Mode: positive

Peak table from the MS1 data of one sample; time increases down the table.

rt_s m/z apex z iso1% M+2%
316 116.971 1.7e1 - - -
316 185.923 1.5e1 - - -
316 161.969 1.0e1 - - -
316 189.931 8.1e0 - - -
317 114.953 1.5e1 - - -
317 111.974 7.1e0 - - -
317 179.069 6.1e0 - - -
319 156.967 9.5e0 - - -
319 295.895 8.1e0 - - -
320 103.965 9.1e0 - - -
321 257.862 6.1e0 - - -
322 105.963 4.1e0 - - -
323 141.989 1.3e1 - - -
323 155.972 9.9e0 - - -
325 391.282 1.2e1 - - -
325 128.033 6.7e0 - - -
325 244.888 5.1e0 - - -
328 313.909 1.6e1 - - -
328 109.971 1.3e1 - - -
328 381.839 4.1e0 - - -
329 102.963 1.1e1 - - -
329 144.967 9.1e0 - - -
330 124.962 1.3e1 - - -
330 211.427 9.1e0 - - -
330 102.009 8.1e0 - - -
331 185.924 1.8e1 - - -
331 444.847 4.1e0 - - -
332 297.089 1.2e1 - - -
332 161.975 5.2e0 - - -
333 109.969 1.1e1 - - -
333 250.860 7.9e0 - - -
333 392.294 5.1e0 - - -
333 179.068 5.1e0 - - -
334 119.960 1.7e1 - - -
334 126.966 1.5e1 - - -
334 185.922 1.3e1 - - -
334 181.925 7.1e0 - - -
335 102.509 1.3e1 - - -
335 211.433 8.1e0 - - -
335 165.985 5.6e0 - - -
336 118.963 1.0e1 - - -
337 259.847 1.0e1 - - -
337 298.091 7.3e0 - - -
338 410.784 3.0e0 - - -
340 110.976 9.8e0 - - -
340 236.942 7.1e0 - - -
341 302.857 9.1e0 - - -
342 103.967 9.1e0 - - -
342 159.967 8.1e0 - - -
344 110.981 1.0e1 - - -
345 124.962 1.3e1 - - -
345 100.230 4.1e0 - - -
347 313.913 1.2e1 - - -
347 211.930 6.1e0 - - -
348 236.170 8.1e0 - - -
348 202.124 6.1e0 - - -
349 119.960 1.5e1 - - -
349 171.150 7.1e0 - - -
350 126.968 1.4e1 - - -
350 266.888 7.1e0 - - -
350 223.985 5.1e0 - - -
351 161.972 1.0e1 - - -
351 103.963 9.0e0 - - -
351 433.800 4.1e0 - - -
352 144.963 7.1e0 - - -
353 267.900 1.9e1 - - -
353 158.004 1.2e1 - - -
354 250.865 9.1e0 - - -
356 159.962 1.3e1 - - -
356 183.971 8.1e0 - - -
356 116.976 7.5e0 - - -
357 155.977 1.0e1 - - -
357 126.973 9.1e0 - - -
358 161.969 1.0e1 - - -
358 185.983 1.0e1 - - -
358 188.982 7.6e0 - - -
359 111.521 8.1e0 - - -
359 211.433 7.1e0 - - -
359 135.927 5.1e0 - - -
360 313.908 1.1e1 - - -
360 257.855 1.1e1 - - -
360 160.960 4.1e0 - - -
361 100.956 1.7e1 - - -
361 114.972 1.7e1 - - -
362 181.929 1.3e1 - - -
363 187.983 9.1e0 - - -
363 118.969 7.1e0 - - -
363 183.924 6.1e0 - - -
364 211.437 7.1e0 - - -
364 165.988 7.1e0 - - -
364 442.774 6.1e0 - - -
365 101.244 3.0e0 - - -
366 101.099 4.4e0 - - -
366 109.511 4.1e0 - - -
367 100.960 1.4e1 - - -
367 245.880 8.1e0 - - -
367 195.994 5.1e0 - - -
368 263.907 5.1e0 - - -
369 236.941 1.3e1 - - -
369 281.059 8.1e0 - - -
369 128.029 6.8e0 - - -
371 135.969 1.9e1 - - -
371 575.174 1.9e1 - - -
371 147.954 1.6e1 - - -
371 112.960 1.6e1 - - -
371 149.934 1.3e1 - - -
371 118.964 1.2e1 - - -
371 156.993 1.0e1 - - -
371 260.891 9.1e0 - - -
372 185.923 1.1e1 - - -
372 293.878 1.0e1 - - -
372 153.130 9.1e0 - - -
373 156.969 6.5e0 - - -
373 127.973 4.1e0 - - -
374 126.970 1.5e1 - - -
374 301.859 1.3e1 - - -
374 252.862 8.1e0 - - -
375 110.975 1.1e1 - - -
375 482.840 4.1e0 - - -
377 845.311 1.0e1 - - -
377 189.930 9.1e0 - - -
377 103.966 6.1e0 - - -
379 102.091 4.1e0 - - -
380 184.926 1.3e1 - - -
381 119.960 1.6e1 - - -
381 100.840 4.1e0 - - -
382 130.966 1.7e1 - - -
382 403.150 1.5e1 - - -
382 281.059 9.1e0 - - -
382 102.955 7.2e0 - - -
383 188.420 3.0e0 - - -
384 250.860 1.0e1 - - -
384 285.845 7.3e0 - - -
384 268.913 5.1e0 - - -
385 100.959 1.9e1 - - -
385 144.964 8.2e0 - - -
387 184.929 1.3e1 - - -
387 183.969 7.4e0 - - -
387 112.516 4.8e0 - - -
388 211.430 9.6e0 - - -
388 128.036 4.1e0 - - -
389 153.962 1.4e1 - - -
389 100.381 5.4e0 - - -
389 102.036 3.0e0 - - -
390 185.984 7.1e0 - - -
391 158.002 1.4e1 - - -
391 159.967 1.2e1 - - -
391 146.961 7.1e0 - - -
391 441.782 6.1e0 - - -
392 102.509 1.1e1 - - -
392 306.896 9.1e0 - - -
393 135.971 1.9e1 - - -
393 114.976 1.0e1 - - -
394 108.516 1.3e1 - - -
394 236.937 9.1e0 - - -
394 391.296 9.1e0 - - -
394 211.933 7.2e0 - - -
394 102.008 5.1e0 - - -
395 116.971 1.4e1 - - -
396 183.931 1.2e1 - - -
396 185.992 1.1e1 - - -
396 181.923 1.0e1 - - -
396 171.149 5.1e0 - - -
396 187.971 5.1e0 - - -
397 128.950 1.7e1 - - -
397 313.900 1.0e1 - - -
398 391.280 1.0e1 - - -
398 155.973 9.1e0 - - -
398 245.876 6.1e0 - - -
399 161.969 9.1e0 - - -
402 126.968 1.3e1 - - -
402 171.153 5.1e0 - - -
403 112.958 1.6e1 - - -
403 102.010 1.3e1 - - -
403 267.896 1.2e1 - - -
403 295.891 1.1e1 - - -
403 298.855 1.0e1 - - -
403 133.935 4.1e0 - - -
404 100.956 1.3e1 - - -
404 179.072 7.1e0 - - -
404 118.967 6.1e0 - - -
405 185.987 1.7e1 - - -
405 159.964 1.1e1 - - -
405 284.914 7.1e0 - - -
405 100.353 3.0e0 - - -
406 119.958 1.5e1 - - -
406 223.987 1.3e1 - - -
407 109.515 5.1e0 - - -
407 102.093 5.1e0 - - -
408 102.508 1.5e1 - - -
408 108.515 1.1e1 - - -
408 857.279 9.1e0 - - -
409 130.969 1.8e1 - - -
409 183.963 9.1e0 - - -
409 121.956 5.1e0 - - -
410 265.866 6.8e0 - - -
410 101.067 4.1e0 - - -
411 149.024 7.1e0 - - -
411 100.255 6.1e0 - - -
412 100.960 2.0e1 - - -
412 124.961 1.4e1 - - -
412 130.966 1.4e1 - - -
412 153.127 1.0e1 - - -
412 202.931 3.0e0 - - -
413 241.886 7.1e0 - - -
414 184.928 1.7e1 - - -
414 291.889 1.2e1 - - -
414 161.976 9.1e0 - - -
414 100.425 5.1e0 - - -
414 133.931 4.1e0 - - -
415 243.891 1.7e1 - - -
416 111.983 5.1e0 - - -
417 267.899 1.4e1 - - -
417 117.934 1.4e1 - - -
417 411.771 7.1e0 - - -
417 102.007 5.0e0 - - -
418 161.972 8.1e0 - - -
418 100.407 5.6e0 - - -
418 195.996 4.1e0 - - -
418 180.972 3.0e0 - - -
420 119.960 1.7e1 - - -
420 110.980 1.0e1 - - -
420 103.964 6.1e0 - - -
420 488.698 3.0e0 - - -
422 135.970 1.5e1 - - -
422 109.970 1.4e1 - - -
423 153.959 1.3e1 - - -
423 297.089 1.3e1 - - -
423 161.968 7.1e0 - - -
423 994.364 4.1e0 - - -
424 114.959 1.9e1 - - -
425 267.902 1.2e1 - - -
425 118.956 7.1e0 - - -
425 100.296 4.1e0 - - -
426 112.956 1.5e1 - - -
427 211.430 9.1e0 - - -
427 262.890 7.1e0 - - -
430 236.936 8.7e0 - - -
430 480.682 6.1e0 - - -
432 159.971 1.2e1 - - -
432 313.906 1.0e1 - - -
432 111.970 7.1e0 - - -
433 119.960 1.4e1 - - -
433 185.986 1.3e1 - - -
433 241.883 9.1e0 - - -
434 100.958 1.6e1 - - -
434 118.959 9.1e0 - - -
434 102.003 3.0e0 - - -
435 171.148 1.2e1 - - -
435 144.968 7.7e0 - - -
437 153.963 1.7e1 - - -
438 130.970 1.2e1 - - -
438 153.129 1.0e1 - - -
438 174.953 4.1e0 - - -
439 296.863 5.1e0 - - -
440 121.958 4.1e0 - - -
441 116.967 1.4e1 - - -
441 174.961 7.1e0 - - -
442 100.964 1.6e1 - - -
444 149.950 9.8e0 - - -
445 145.930 1.6e1 - - -
445 257.856 5.1e0 - - -
446 267.901 1.3e1 - - -
447 189.927 1.7e1 - - -
447 188.978 6.1e0 - - -
447 405.751 6.1e0 - - -
447 256.858 6.1e0 - - -
447 100.629 4.2e0 - - -
448 128.952 1.9e1 - - -
448 159.970 1.1e1 - - -
448 171.148 1.0e1 - - -
448 303.861 9.1e0 - - -
448 176.953 7.1e0 - - -
448 183.927 7.1e0 - - -
449 184.927 1.7e1 - - -
449 267.895 1.5e1 - - -
449 260.892 1.0e1 - - -
449 109.512 6.1e0 - - -
450 149.933 1.0e1 - - -
450 155.972 8.1e0 - - -
451 306.895 1.3e1 - - -
452 313.910 1.4e1 - - -
452 126.967 1.2e1 - - -
452 118.963 1.0e1 - - -
452 103.964 9.1e0 - - -
452 445.751 6.8e0 - - -
453 181.928 1.5e1 - - -
454 158.002 1.4e1 - - -
454 270.891 4.1e0 - - -
455 116.971 1.5e1 - - -
455 295.884 1.0e1 - - -
456 199.176 4.1e0 - - -
456 513.712 3.8e0 - - -
457 153.965 1.4e1 - - -
458 278.903 4.1e0 - - -
459 391.282 1.0e1 - - -
459 109.518 5.1e0 - - -
459 439.753 5.1e0 - - -
460 119.959 1.5e1 - - -
460 111.520 1.3e1 - - -
460 113.015 6.1e0 - - -
461 108.517 1.4e1 - - -
462 300.874 1.1e1 - - -
463 211.432 6.1e0 - - -
463 186.917 5.7e0 - - -
464 126.968 1.8e1 - - -
464 260.876 1.0e1 - - -
464 101.069 8.1e0 - - -
464 100.356 7.1e0 - - -
465 304.854 1.1e1 - - -
466 109.514 9.1e0 - - -
466 208.941 5.1e0 - - -
466 111.975 5.1e0 - - -
467 128.955 2.0e1 - - -
467 153.960 1.7e1 - - -
467 100.963 1.3e1 - - -
467 297.080 1.3e1 - - -
468 149.934 1.0e1 - - -
469 281.053 7.1e0 - - -
469 149.031 6.1e0 - - -
470 158.002 1.3e1 - - -
470 153.128 7.1e0 - - -
470 161.969 5.1e0 - - -
471 117.933 1.3e1 - - -
471 241.884 1.1e1 - - -
471 183.927 9.1e0 - - -
471 144.963 6.6e0 - - -
471 221.082 5.1e0 - - -
472 119.961 1.7e1 - - -
472 236.938 9.1e0 - - -
474 144.990 8.9e0 - - -
474 308.890 6.1e0 - - -
475 158.006 1.0e1 - - -
475 613.638 3.0e0 - - -
476 267.901 1.6e1 - - -
476 124.967 9.1e0 - - -
477 100.472 9.1e0 - - -
478 165.985 7.1e0 - - -
478 161.972 7.0e0 - - -
480 102.092 6.1e0 - - -
481 153.132 1.4e1 - - -
481 109.966 1.3e1 - - -
482 108.513 9.1e0 - - -
483 156.967 1.1e1 - - -
483 102.967 7.1e0 - - -
484 297.088 1.4e1 - - -
485 181.926 1.5e1 - - -
485 124.958 1.4e1 - - -
486 130.968 1.6e1 - - -
487 185.927 1.8e1 - - -
487 100.475 7.1e0 - - -
488 119.962 1.6e1 - - -
488 189.928 1.1e1 - - -
488 100.080 6.1e0 - - -
489 142.990 1.7e1 - - -
489 149.939 1.2e1 - - -
489 111.973 6.1e0 - - -
489 112.518 5.1e0 - - -
490 185.990 9.1e0 - - -
491 108.518 1.2e1 - - -
491 245.888 1.1e1 - - -
492 158.004 1.4e1 - - -
492 229.204 6.4e0 - - -
492 161.971 6.1e0 - - -
493 159.969 1.2e1 - - -
493 299.887 8.1e0 - - -
493 302.850 7.8e0 - - -
494 135.977 1.6e1 - - -
494 116.972 1.5e1 - - -
494 297.082 1.4e1 - - -
494 100.449 5.8e0 - - -
495 102.509 1.5e1 - - -
495 303.865 9.1e0 - - -
495 211.429 7.4e0 - - -
496 108.962 1.9e1 - - -
496 101.073 1.0e1 - - -
496 174.959 5.6e0 - - -
497 391.278 1.2e1 - - -
497 102.009 8.8e0 - - -
497 100.918 7.1e0 - - -
499 100.961 2.0e1 - - -
499 124.962 9.1e0 - - -
499 155.007 7.1e0 - - -
499 202.421 7.1e0 - - -
499 100.131 6.1e0 - - -
499 337.808 3.7e0 - - -
500 109.974 1.0e1 - - -
500 313.905 1.0e1 - - -
500 100.158 5.1e0 - - -
501 211.935 4.1e0 - - -
502 128.951 1.8e1 - - -
502 183.928 1.7e1 - - -
502 144.967 9.1e0 - - -
502 185.990 8.9e0 - - -
503 223.996 1.3e1 - - -
503 101.098 7.2e0 - - -
506 142.994 1.8e1 - - -
506 179.996 5.1e0 - - -
507 153.956 1.8e1 - - -
507 223.063 1.8e1 - - -
